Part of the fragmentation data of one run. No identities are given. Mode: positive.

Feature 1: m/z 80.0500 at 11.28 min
80.0500 100; 53.0029 69; 53.9981 11

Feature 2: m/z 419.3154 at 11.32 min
149.0233 100; 71.0861 90; 57.0706 58; 85.1017 51; 303.3253 24; 302.0319 8; 285.2383 7; 74.0971 7; 73.0215 6; 64.9202 6

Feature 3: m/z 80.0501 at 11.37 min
80.0500 100; 53.0029 64; 53.9982 12

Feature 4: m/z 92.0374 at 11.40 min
52.0189 100; 89.0024 34; 59.9308 16; 65.0267 14; 90.0015 8; 62.9385 6

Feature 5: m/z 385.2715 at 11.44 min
385.2725 100; 311.2061 47; 329.2182 41; 191.2048 5; 266.8287 5; 372.3557 5; 86.0111 5; 189.1030 5; 249.1085 4

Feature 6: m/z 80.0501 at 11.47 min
80.0500 100; 53.0029 71; 53.9982 12; 52.0189 3

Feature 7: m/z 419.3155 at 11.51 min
71.0861 100; 149.0233 86; 57.0706 52; 85.1018 46; 275.7313 7; 129.0129 6; 99.9321 6; 70.9193 5

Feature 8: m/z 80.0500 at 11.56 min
80.0500 100; 53.0029 65; 53.9982 10; 52.0187 3

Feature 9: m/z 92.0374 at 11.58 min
52.0189 100; 89.0025 28; 65.0267 9

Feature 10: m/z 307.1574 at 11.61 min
229.0016 100; 214.9858 51; 213.0065 36; 247.0130 25; 232.9970 19; 197.0116 18; 257.0324 17; 241.0377 16; 198.9902 15; 225.0425 14; 255.0529 11; 239.0579 10; 230.9810 10; 248.9906 9; 307.1545 8; 275.0433 7; 214.9642 5; 303.3462 5; 267.0893 4

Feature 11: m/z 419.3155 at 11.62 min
71.0862 100; 149.0233 93; 57.0706 49; 85.1019 44; 276.1881 7; 234.0431 6; 163.0651 6; 335.3342 6

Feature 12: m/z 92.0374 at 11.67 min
52.0189 100; 89.0025 15; 65.0267 8; 71.9763 6; 66.0217 6; 90.0007 6; 81.8838 6

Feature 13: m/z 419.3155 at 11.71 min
71.0861 100; 149.0234 87; 57.0707 47; 85.1017 39; 303.3333 8; 118.9816 6; 363.9637 6; 91.9688 5

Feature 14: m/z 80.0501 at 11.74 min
80.0500 100; 53.0029 72; 53.9982 12; 56.6776 3

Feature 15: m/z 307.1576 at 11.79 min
229.0014 100; 214.9858 48; 213.0067 33; 247.0124 25; 232.9965 21; 257.0320 18; 197.0118 17; 198.9904 17; 241.0388 13; 225.0430 12; 255.0538 10; 239.0586 9; 307.1577 9; 230.9810 8; 248.9910 7; 210.9910 5; 275.0427 4

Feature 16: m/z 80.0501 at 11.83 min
80.0500 100; 53.0029 72; 53.9981 10

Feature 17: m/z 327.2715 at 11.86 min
95.0164 100; 77.0058 15; 327.2697 12; 89.0600 5; 69.0705 5; 81.0703 5; 83.0859 5; 95.0858 5

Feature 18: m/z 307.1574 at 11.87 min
229.0015 100; 214.9855 57; 213.0063 32; 247.0115 30; 257.0321 22; 232.9965 22; 197.0117 21; 198.9909 15; 239.0582 12; 255.0535 12; 225.0425 11; 241.0377 11; 219.0028 11; 248.9911 10; 307.1583 7; 230.9798 7; 275.0437 5; 303.3128 5

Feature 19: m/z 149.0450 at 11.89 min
121.0285 100; 91.0579 62; 149.0448 44; 65.0392 42; 73.0472 35; 75.0266 27; 121.0387 20; 73.0610 12; 85.0769 11; 80.0148 11; 106.9512 11; 93.0341 11; 93.0367 11

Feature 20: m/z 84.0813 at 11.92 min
84.0813 100; 57.0535 29; 56.0502 25; 55.0549 11; 53.0030 8; 67.0550 3

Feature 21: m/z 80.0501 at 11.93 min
80.0500 100; 53.0029 71; 53.9980 11

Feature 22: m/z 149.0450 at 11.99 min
121.0284 100; 91.0578 48; 67.0298 37; 121.0386 28; 73.0472 28; 93.0369 26; 149.0442 25; 107.0856 16; 65.0393 15

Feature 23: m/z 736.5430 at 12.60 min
74.0970 100; 57.0705 13; 495.2659 11; 551.3231 5; 439.2026 4

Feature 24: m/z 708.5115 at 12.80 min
495.2655 100; 439.2031 65; 551.3282 53; 383.1404 46; 607.3914 28; 327.0776 28; 57.0705 18; 663.4544 7; 55.0282 4

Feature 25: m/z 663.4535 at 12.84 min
495.2656 100; 439.2031 66; 383.1405 53; 327.0779 44; 551.3282 35; 57.0706 26; 607.3919 8

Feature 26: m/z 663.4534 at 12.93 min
495.2656 100; 439.2031 63; 383.1404 47; 551.3283 38; 327.0779 38; 57.0706 21; 607.3907 8

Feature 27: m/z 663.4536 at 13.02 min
495.2657 100; 439.2032 65; 383.1406 52; 327.0779 44; 551.3284 37; 57.0706 23; 607.3900 9

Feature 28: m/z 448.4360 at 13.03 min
74.0970 100; 57.0705 16; 395.4070 6; 244.1905 6; 150.1572 6

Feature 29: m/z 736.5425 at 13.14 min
74.0970 100; 57.0705 12; 495.2654 11; 439.2028 7; 551.3270 6; 383.1424 4

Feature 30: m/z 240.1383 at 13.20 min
240.1385 100; 184.0753 21; 57.0707 12; 197.1196 10; 158.1529 9; 225.1133 8; 119.0853 7; 212.1432 7; 93.0572 6

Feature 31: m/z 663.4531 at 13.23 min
495.2660 100; 439.2032 56; 383.1404 41; 551.3279 38; 327.0785 30; 57.0705 21; 607.3883 9

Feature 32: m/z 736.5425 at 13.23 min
74.0970 100; 495.2631 12; 57.0704 11; 551.3274 6; 439.2015 5; 607.3892 4

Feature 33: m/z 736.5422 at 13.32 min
74.0970 100; 57.0705 11; 495.2650 10; 551.3242 6; 439.2025 5; 383.1389 4

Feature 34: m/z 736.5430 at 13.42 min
74.0970 100; 57.0705 14; 495.2645 11; 303.3218 9; 439.2034 7; 551.3251 5

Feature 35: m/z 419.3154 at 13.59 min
149.0233 100; 71.0861 97; 57.0706 45; 85.1017 45

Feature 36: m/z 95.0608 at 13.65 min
95.0609 100; 68.0501 14; 54.0345 11; 67.0550 2; 89.8660 2; 55.0549 2; 92.0133 1

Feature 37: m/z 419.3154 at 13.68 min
149.0234 100; 71.0861 79; 57.0706 40; 85.1017 38

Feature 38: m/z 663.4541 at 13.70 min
495.2660 100; 439.2037 77; 383.1406 58; 327.0781 49; 551.3301 34; 57.0706 30; 607.3910 7; 251.0456 4

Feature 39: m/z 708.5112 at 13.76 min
495.2650 100; 439.2027 62; 551.3295 60; 383.1403 50; 607.3907 34; 327.0777 26; 57.0705 13; 223.8573 9; 663.4556 9; 204.0315 5; 111.9810 5; 72.0376 5

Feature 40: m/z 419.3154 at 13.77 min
149.0233 100; 71.0861 51; 85.1017 28; 57.0706 27

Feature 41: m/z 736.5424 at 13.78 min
74.0970 100; 57.0706 14; 495.2658 10; 439.2030 7; 551.3278 5; 383.1396 4

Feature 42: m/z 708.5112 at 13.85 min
495.2664 100; 439.2030 65; 551.3303 44; 383.1400 39; 607.3881 33; 327.0775 20; 221.7758 16; 57.0705 16; 239.9855 6; 193.9985 6; 645.4407 6; 120.8995 6; 57.9391 5; 221.7979 5

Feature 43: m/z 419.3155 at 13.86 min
149.0234 100; 71.0861 43; 57.0706 25; 85.1017 19

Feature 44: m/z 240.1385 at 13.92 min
240.1384 100; 184.0749 32; 57.0706 18; 212.1422 11; 197.1205 10; 225.1142 10; 119.0858 9; 182.0969 8; 160.8198 6; 100.0226 5

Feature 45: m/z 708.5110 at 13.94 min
495.2656 100; 439.2032 62; 551.3268 51; 383.1397 37; 607.3906 20; 57.0705 15; 327.0771 15; 221.7858 11; 55.0283 6; 663.4531 5; 608.2650 5; 695.5701 4; 308.9120 4

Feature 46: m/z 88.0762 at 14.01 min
70.0657 100; 88.0761 71; 72.9987 26; 71.0498 10; 56.0501 9; 53.0392 6; 57.0706 4

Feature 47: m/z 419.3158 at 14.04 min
149.0236 100; 71.0862 85; 57.0706 40; 85.1017 39; 85.0656 6; 226.9921 6; 310.0537 6; 340.3941 5; 179.7886 5

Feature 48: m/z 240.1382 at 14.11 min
240.1379 100; 184.0755 28; 57.0706 17; 225.1145 13; 119.0856 13; 212.1428 10; 197.1210 10; 93.0576 9

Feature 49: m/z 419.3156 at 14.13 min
149.0233 100; 71.0862 77; 57.0705 44; 85.1019 42; 167.0330 5; 60.9346 4

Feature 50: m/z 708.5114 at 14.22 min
495.2670 100; 439.2026 60; 551.3284 46; 383.1399 36; 607.3871 28; 327.0783 18; 57.0706 12; 139.9840 7; 59.0499 7; 274.8397 6; 412.7148 6; 249.7684 6; 460.3726 6; 230.7835 6

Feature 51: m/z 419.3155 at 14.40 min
149.0235 100; 71.0862 82; 85.1018 44; 57.0706 44; 297.0374 5; 117.9571 4; 112.1487 4

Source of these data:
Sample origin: Synechococcus elongatus
Acquired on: Q Exactive HF
Preparation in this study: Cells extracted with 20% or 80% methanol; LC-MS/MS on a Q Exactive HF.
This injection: extract: 20% methanol; strain: PCC 7942; genotype: wild type
Study: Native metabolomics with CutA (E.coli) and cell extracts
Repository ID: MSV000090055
